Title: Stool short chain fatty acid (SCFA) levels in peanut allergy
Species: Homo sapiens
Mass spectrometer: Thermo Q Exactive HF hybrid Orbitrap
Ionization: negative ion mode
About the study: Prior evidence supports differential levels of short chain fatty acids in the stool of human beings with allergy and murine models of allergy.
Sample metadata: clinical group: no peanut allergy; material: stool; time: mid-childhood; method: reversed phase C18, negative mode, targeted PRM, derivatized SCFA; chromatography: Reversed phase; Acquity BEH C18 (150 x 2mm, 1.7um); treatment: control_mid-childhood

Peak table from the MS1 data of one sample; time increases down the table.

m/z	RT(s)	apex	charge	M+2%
159.1018	538	7.7e3	-	-
157.8714	538	6.0e3	-	-
181.0159	538	4.9e3	-	-
375.8444	538	4.7e3	-	-
298.9436	538	3.9e3	-	-
357.1745	538	2.0e4	-	-
235.9908	538	8.7e3	-	-
174.9968	538	6.1e3	-	-
226.9005	538	4.6e3	-	-
313.1119	538	4.0e3	-	-
361.2026	539	4.4e3	-	-
198.9661	539	3.7e3	-	-
286.9701	539	3.9e3	-	-
184.8892	539	3.9e3	-	-
393.8498	539	4.0e3	-	-
237.1107	539	1.7e4	-	-
280.8985	539	1.3e4	-	-
180.9293	539	5.3e3	-	-
354.8961	539	4.1e3	-	-
478.2564	539	3.8e3	-	-
196.9465	540	1.2e4	-	-
334.1025	540	9.5e3	-	-
189.9206	540	9.1e3	-	-
302.0916	540	6.8e3	-	-
171.8311	540	4.2e3	-	-
305.0986	540	4.2e3	-	-
174.9257	540	4.1e3	-	-
263.8896	540	4.3e3	-	-
216.1320	540	1.5e4	-	-
213.0150	540	1.3e4	-	-
329.8387	540	1.0e4	-	-
363.0058	540	8.9e3	-	-
365.0033	540	5.5e3	-	-
364.8782	540	5.2e3	-	-
213.9183	540	4.5e3	-	-
329.1107	541	6.4e3	-	-
273.1711	541	3.7e3	-	-
330.8995	541	1.2e4	-	-
344.1446	541	9.4e3	-	-
174.9966	541	6.1e3	-	-
186.0014	541	4.0e3	-	-
235.9904	541	8.8e3	-	-
341.1259	542	1.1e4	-	-
455.1191	542	5.1e3	-	-
166.9261	542	5.0e3	-	-
290.8989	542	4.0e3	-	-
458.1379	542	3.7e3	-	-
198.0789	542	5.5e3	-	-
308.9165	542	1.3e4	-	-
167.8360	542	1.3e4	-	-
157.8709	542	4.9e3	-	-
207.0507	542	4.3e3	-	-
409.1307	542	4.0e3	-	-
311.0962	542	6.4e3	-	-
191.1073	543	5.1e3	-	-
171.8313	543	4.8e3	-	-
257.8193	543	4.4e3	-	-
160.9146	543	4.2e3	-	-
373.9056	543	4.0e3	-	-
161.9128	543	3.9e3	-	-
267.8871	544	4.1e3	-	-
180.0408	544	3.7e3	-	-
181.0158	544	3.7e3	-	-
265.8511	544	8.9e3	-	-
255.8222	544	4.8e3	-	-
209.8335	544	4.1e3	-	-
160.9347	545	8.5e3	-	-
261.9199	545	4.4e3	-	-
196.9464	545	1.2e4	-	-
213.9107	545	8.9e3	-	-
190.9468	545	6.4e3	-	-
334.8809	545	4.3e3	-	-
355.1589	545	7.4e3	-	-
253.9037	545	4.6e3	-	-
367.1588	545	4.5e3	-	-
248.8912	545	4.4e3	-	-
424.8186	546	6.9e3	-	-
157.8716	546	5.3e3	-	-
320.8713	546	4.1e3	-	-
358.1779	546	3.8e3	-	-
261.8511	546	2.2e4	1	-
257.9087	546	1.1e4	-	-
310.8624	546	5.1e3	-	-
351.9011	547	4.8e3	-	-
201.9057	547	1.2e4	-	-
383.1367	547	7.7e3	-	-
181.0160	547	4.5e3	-	-
319.8879	547	3.9e3	-	-
296.9978	548	1.3e4	-	-
315.0515	548	4.6e3	-	-
342.8731	548	4.1e3	-	-
368.8900	548	1.2e4	-	-
235.9907	548	8.1e3	-	-
174.9967	548	5.9e3	-	-
344.9793	548	5.3e3	-	-
308.1566	548	1.8e4	-	-
267.9090	548	9.7e3	-	-
342.0515	548	9.3e3	-	-
291.1664	548	5.7e3	-	-
387.1149	548	4.1e3	-	-
